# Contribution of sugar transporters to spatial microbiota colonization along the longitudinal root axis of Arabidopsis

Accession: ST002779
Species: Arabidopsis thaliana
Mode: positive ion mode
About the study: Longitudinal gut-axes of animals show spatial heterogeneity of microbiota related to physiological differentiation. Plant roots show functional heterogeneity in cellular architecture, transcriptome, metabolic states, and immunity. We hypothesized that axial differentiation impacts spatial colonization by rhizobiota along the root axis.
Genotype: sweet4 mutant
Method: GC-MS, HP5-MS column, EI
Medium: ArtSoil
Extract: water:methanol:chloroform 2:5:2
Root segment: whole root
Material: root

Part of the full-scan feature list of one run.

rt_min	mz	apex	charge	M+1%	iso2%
23.52	121.1	9.6e3	-	-	-
23.52	143.1	9.4e3	-	-	-
23.52	173.1	9.1e3	-	-	-
23.52	215.1	8.8e3	-	-	-
23.52	354.3	8.0e3	-	-	-
23.52	130.1	7.8e3	-	-	-
23.52	157.1	7.5e3	-	-	-
23.52	71.1	7.1e3	-	-	-
23.52	117.0	6.9e3	-	-	-
23.52	254.1	6.8e3	-	-	-
23.52	123.1	6.4e3	-	-	-
23.52	155.1	5.7e3	-	-	-
23.52	271.2	5.6e3	1	30	-
23.52	211.1	5.4e3	-	-	-
23.52	189.1	5.4e3	-	-	-
23.52	185.1	5.3e3	-	-	-
23.52	171.1	5.3e3	-	-	-
23.52	160.1	5.3e3	-	-	-
23.52	372.3	5.3e3	1	36	17
23.52	146.1	5.2e3	-	-	-
23.52	352.3	5.1e3	-	-	-
23.52	137.1	5.0e3	-	-	-
23.52	158.1	5.0e3	-	-	-
23.52	239.1	4.8e3	-	-	-
23.52	169.1	4.8e3	-	-	-
23.52	187.1	4.5e3	-	-	-
23.52	243.2	4.4e3	-	-	-
23.52	132.0	4.3e3	-	-	-
23.52	175.1	4.3e3	-	-	-
23.52	229.1	4.0e3	-	-	-
23.52	227.1	3.9e3	-	-	-
23.52	94.1	3.1e3	-	-	-
23.52	106.0	3.0e3	-	-	-
23.52	212.1	2.8e3	-	-	-
23.52	203.1	2.6e3	-	-	-
23.52	183.1	2.5e3	-	-	-
23.52	296.2	2.4e3	-	-	-
23.52	181.0	2.4e3	-	-	-
23.52	98.1	2.3e3	-	-	-
23.52	92.0	2.2e3	-	-	-
23.52	172.1	2.2e3	-	-	-
23.52	119.0	1.5e4	-	-	-
23.52	213.1	1.1e4	-	-	-
23.52	93.1	1.1e4	-	-	-
23.52	67.0	8.1e3	-	-	-
23.52	199.1	6.3e3	-	-	-
23.52	228.1	5.5e3	-	-	-
23.52	197.1	4.4e3	-	-	-
23.52	163.0	4.2e3	-	-	-
23.52	344.2	4.1e3	-	-	-
23.52	201.1	4.0e3	-	-	-
23.52	214.1	3.6e3	-	-	-
23.52	353.3	3.0e3	-	-	-
23.52	110.1	2.7e3	-	-	-
23.52	151.1	2.4e3	-	-	-
23.52	80.0	2.3e3	-	-	-
23.53	469.4	4.7e3	1	37	20
23.53	345.2	2.8e3	-	-	-
23.53	216.1	2.7e3	-	-	-
23.53	268.0	2.2e3	-	-	-
23.61	315.0	3.2e3	1	33	-
23.67	396.2	2.2e3	1	36	-
23.67	103.0	9.1e3	-	-	-
23.67	262.1	2.9e3	-	-	-
23.67	334.1	2.3e3	1	38	-
23.68	361.2	1.7e4	-	-	-
23.68	218.1	1.2e4	-	-	-
23.68	129.0	1.1e4	-	-	-
23.68	232.1	1.0e4	1	25	13
23.68	362.2	7.4e3	-	-	-
23.68	205.1	5.4e3	-	-	-
23.68	305.1	4.4e3	-	-	-
23.68	363.2	3.9e3	1	30	-
23.68	189.0	3.5e3	-	-	-
23.68	319.1	3.3e3	-	-	-
23.68	245.1	3.0e3	-	-	-
23.68	229.1	2.3e3	-	-	-
23.68	450.2	2.0e4	1	42	25
23.68	321.1	1.8e4	1	28	13
23.68	169.0	8.3e3	1	19	15
23.68	271.1	7.6e3	-	-	-
23.68	204.1	7.6e3	-	-	-
23.68	243.1	7.0e3	1	29	-
23.68	219.1	5.4e3	-	-	-
23.68	306.1	3.5e3	1	35	-
23.68	157.0	3.0e3	-	-	-
23.68	231.1	2.9e3	-	-	-
23.68	320.1	4.3e3	-	-	-
23.68	206.0	2.6e3	-	-	-
23.70	223.0	4.9e3	1	21	-
23.70	325.0	2.8e3	-	-	-
23.70	296.1	4.3e3	-	-	-
23.70	297.1	3.5e3	1	27	-
23.70	505.1	2.9e3	1	39	20
23.70	295.1	1.1e4	-	-	-
23.70	415.0	3.9e3	1	42	-
23.70	401.0	3.3e3	-	-	-
23.71	341.0	1.2e4	1	34	-
23.71	503.1	7.9e3	1	51	-
23.71	431.1	6.5e3	1	35	-
23.71	369.1	6.3e3	1	40	29
23.71	267.9	2.3e3	-	-	-
23.75	483.5	3.0e3	1	43	-
23.92	126.0	3.2e3	-	-	-
23.92	212.1	2.3e3	-	-	-
23.92	229.2	1.3e4	-	-	-
23.92	144.1	1.3e4	-	-	-
23.92	214.1	1.2e4	-	-	-
23.92	169.1	1.1e4	-	-	-
23.92	110.1	9.5e3	-	-	-
23.92	94.1	9.2e3	-	-	-
23.92	204.1	7.3e3	-	-	-
23.92	156.1	6.9e3	-	-	-
23.92	116.1	6.3e3	-	-	-
23.92	183.1	5.9e3	-	-	-
23.92	153.1	4.3e3	-	-	-
23.92	80.1	4.2e3	-	-	-
23.92	289.2	4.1e3	-	-	-
23.92	138.1	3.5e3	-	-	-
23.92	167.1	3.3e3	-	-	-
23.92	61.0	3.0e3	-	-	-
23.92	291.1	2.7e3	-	-	-
23.92	220.1	2.5e3	-	-	-
23.92	154.0	2.5e3	-	-	-
23.92	184.1	2.5e3	-	-	-
23.92	166.0	2.4e3	-	-	-
23.92	458.4	2.2e3	1	47	27
23.92	215.2	2.1e4	-	-	-
23.92	189.1	2.0e4	1	21	-
23.92	67.1	2.0e4	-	-	-
23.92	355.3	1.9e4	-	-	-
23.92	329.3	1.8e4	1	29	-
23.92	303.3	1.7e4	1	28	-
23.92	134.1	1.6e4	-	-	-
23.92	108.1	1.5e4	-	-	-
23.92	259.2	1.5e4	1	25	-
23.92	171.1	1.4e4	-	-	-
23.92	106.1	1.4e4	-	-	-
23.92	132.1	1.4e4	-	-	-
23.92	122.1	1.4e4	-	-	-
23.92	125.1	1.4e4	-	-	-
23.92	185.1	1.4e4	-	-	-
23.92	158.1	1.4e4	-	-	-
23.92	162.1	1.3e4	-	-	-
23.92	247.2	1.3e4	-	-	-
23.92	354.3	1.3e4	-	-	-
23.92	174.1	1.3e4	-	-	-
23.92	245.2	1.2e4	-	-	-
23.92	99.1	1.2e4	1	13	-
23.92	187.1	1.2e4	-	-	-
23.92	96.1	1.1e4	-	-	-
23.92	228.2	1.1e4	-	-	-
23.92	283.1	1.0e4	1	31	22
23.92	287.2	1.0e4	-	-	-
23.92	302.3	1.0e4	-	-	-
23.92	197.1	1.0e4	-	-	-
23.92	227.1	1.0e4	-	-	-
23.92	273.2	1.0e4	-	-	-
23.92	274.2	9.5e3	-	-	-
23.92	241.2	9.0e3	-	-	-
23.92	205.1	8.7e3	-	-	-
23.92	193.1	8.7e3	-	-	-
23.92	235.2	8.7e3	1	27	13
23.92	288.3	8.4e3	-	-	-
23.92	118.1	8.4e3	-	-	-
23.92	231.2	8.3e3	-	-	-
23.92	200.1	8.3e3	-	-	-
23.92	179.1	8.0e3	-	-	-
23.92	103.0	7.8e3	-	-	-
23.92	234.2	7.7e3	-	-	-
23.92	219.1	7.5e3	-	-	-
23.92	92.1	7.2e3	-	-	-
23.92	196.1	7.1e3	-	-	-
23.92	181.1	7.0e3	-	-	-
23.92	367.3	6.9e3	-	-	-
23.92	195.1	6.6e3	-	-	-
23.92	101.0	6.2e3	-	-	-
23.92	216.2	6.1e3	-	-	-
23.92	141.1	6.0e3	-	-	-
23.92	178.1	5.5e3	-	-	-
23.92	353.3	4.9e3	-	-	-
23.92	484.4	4.6e3	-	-	-
23.92	84.1	4.5e3	-	-	-
23.92	211.1	4.5e3	-	-	-
23.92	485.4	4.4e3	-	-	-
23.92	202.1	4.4e3	-	-	-
23.92	248.2	4.2e3	-	-	-
23.92	188.1	4.2e3	-	-	-
23.92	328.2	4.1e3	-	-	-
23.92	104.1	4.0e3	-	-	-
23.92	239.1	4.0e3	-	-	-
23.92	230.1	3.9e3	-	-	-
23.92	168.1	3.8e3	-	-	-
23.92	89.0	3.8e3	-	-	-
23.92	198.1	3.1e3	-	-	-
23.92	194.0	3.0e3	-	-	-
23.92	242.1	3.0e3	-	-	-
23.92	251.0	2.8e3	-	-	-
23.92	180.1	2.8e3	-	-	-
23.93	157.1	1.9e4	-	-	-
23.93	137.1	1.7e4	-	-	-
23.93	199.1	1.7e4	-	-	-
23.93	201.1	1.6e4	-	-	-
23.93	261.2	1.4e4	1	25	12
23.93	151.1	1.2e4	1	17	-
23.93	368.3	1.0e4	1	37	28
23.93	74.0	9.9e3	-	-	-
23.93	136.1	9.8e3	-	-	-
23.93	115.0	9.6e3	-	-	-
23.93	233.2	8.1e3	-	-	-
23.93	395.4	7.7e3	-	-	-
23.93	139.1	7.5e3	-	-	-
23.93	172.1	7.4e3	-	-	-
23.93	301.2	5.7e3	-	-	-
23.93	142.1	5.6e3	-	-	-
23.93	186.1	5.5e3	-	-	-
23.93	182.1	5.4e3	-	-	-
23.93	342.2	4.9e3	-	-	-
23.93	345.2	4.3e3	-	-	-
23.93	70.1	4.2e3	-	-	-
23.93	249.1	4.2e3	-	-	-
23.93	68.1	4.2e3	-	-	-
23.93	243.1	4.0e3	-	-	-
23.93	339.3	4.0e3	-	-	-
23.93	246.2	3.7e3	-	-	-
23.93	250.1	3.5e3	-	-	-
23.93	232.1	3.4e3	-	-	-
23.93	315.1	3.3e3	-	-	-
23.93	170.1	3.3e3	-	-	-
23.93	206.1	2.9e3	-	-	-
23.93	346.1	2.8e3	-	-	-
23.93	386.3	2.2e3	-	-	-
23.93	269.1	4.4e3	-	-	-
23.93	297.1	2.7e3	-	-	-
23.93	271.1	2.5e3	-	-	-
23.93	444.4	2.3e3	1	37	15
24.02	215.1	3.0e3	-	-	-
24.37	430.1	3.4e3	-	-	-
24.38	429.1	7.6e3	-	-	-
24.38	369.1	2.7e3	-	-	-
24.38	221.1	1.5e4	1	26	-
24.39	295.1	4.6e3	-	-	-
24.41	357.0	3.0e3	-	-	-
24.41	503.1	2.5e3	-	-	-
24.41	484.4	2.8e3	1	37	17
24.42	431.1	2.6e3	-	-	-
24.54	361.1	2.2e3	-	-	-
24.55	575.2	2.3e3	1	45	-
24.68	319.1	7.6e3	-	-	-
24.68	503.1	5.5e3	1	48	-
24.68	206.1	5.4e3	-	-	-
24.68	157.0	4.4e3	-	-	-
24.68	369.1	4.3e3	-	-	-
24.68	229.1	3.2e3	-	-	-
24.68	429.1	1.6e4	1	41	30
24.68	205.1	1.3e4	-	-	-
24.68	189.1	5.9e3	-	-	-
24.68	230.1	4.9e3	-	-	-
24.68	257.1	4.5e3	-	-	-
24.68	320.1	3.8e3	-	-	-
24.68	415.0	2.9e3	-	-	-
24.68	401.0	2.8e3	1	34	-
24.68	332.1	2.8e3	-	-	-
24.68	129.1	1.8e4	-	-	-
24.68	451.2	1.6e4	1	41	20
24.68	169.0	1.6e4	1	20	14
24.68	271.1	1.5e4	1	28	19
24.68	103.0	1.3e4	1	14	-
24.68	243.1	1.2e4	1	29	-
24.68	295.1	8.4e3	1	34	26
24.68	117.0	5.8e3	-	-	-
24.68	231.1	4.6e3	-	-	-
24.68	130.0	3.9e3	-	-	-
24.68	450.2	2.5e3	-	-	-
24.68	331.1	6.8e3	-	-	-
24.68	245.1	3.8e3	-	-	-
24.68	203.0	3.6e3	-	-	-
24.68	333.1	3.0e3	1	36	26
24.68	291.1	2.6e3	1	31	-
24.68	215.0	2.2e3	-	-	-
24.68	145.0	2.2e3	-	-	-
24.68	101.0	2.2e3	-	-	-
24.69	305.1	4.3e3	-	-	-
24.69	155.0	3.8e3	-	-	-
24.69	143.0	3.5e3	-	-	-
24.69	259.1	2.7e3	-	-	-
24.69	192.0	3.8e3	-	-	-
24.94	99.0	2.1e3	-	-	-
24.95	237.1	3.5e3	-	-	-
24.95	219.1	1.0e4	1	22	-
24.95	236.1	9.0e3	-	-	-
24.95	179.0	7.7e3	1	22	17
24.95	85.1	4.6e3	-	-	-
24.95	203.0	2.9e3	-	-	-
24.95	71.1	5.4e3	-	-	-
24.95	238.1	5.1e3	-	-	-
24.96	488.4	5.8e3	1	43	15
24.96	192.0	5.5e3	-	-	-
24.96	111.1	2.4e3	-	-	-
25.47	385.3	2.8e3	1	36	-
25.48	129.0	9.3e3	-	-	-
25.48	145.0	2.8e3	-	-	-
25.78	97.0	2.8e3	-	-	-
25.84	221.1	1.6e4	-	-	-
25.84	430.1	4.3e3	-	-	-
25.84	223.0	2.8e3	-	-	-
25.85	355.1	1.4e4	1	36	25
25.85	429.1	9.1e3	-	-	-
25.85	295.1	5.2e3	-	-	-
25.85	222.0	4.3e3	-	-	-
25.85	503.1	3.1e3	-	-	-
25.85	369.1	2.8e3	-	-	-
25.85	415.0	2.2e3	-	-	-
25.85	431.1	2.9e3	1	45	-
25.93	316.2	8.3e3	-	-	-
25.95	175.1	4.1e3	-	-	-
26.36	97.0	2.3e3	-	-	-
26.56	219.0	3.4e3	-	-	-
26.57	576.4	2.8e3	1	44	19
26.68	183.1	2.2e3	-	-	-
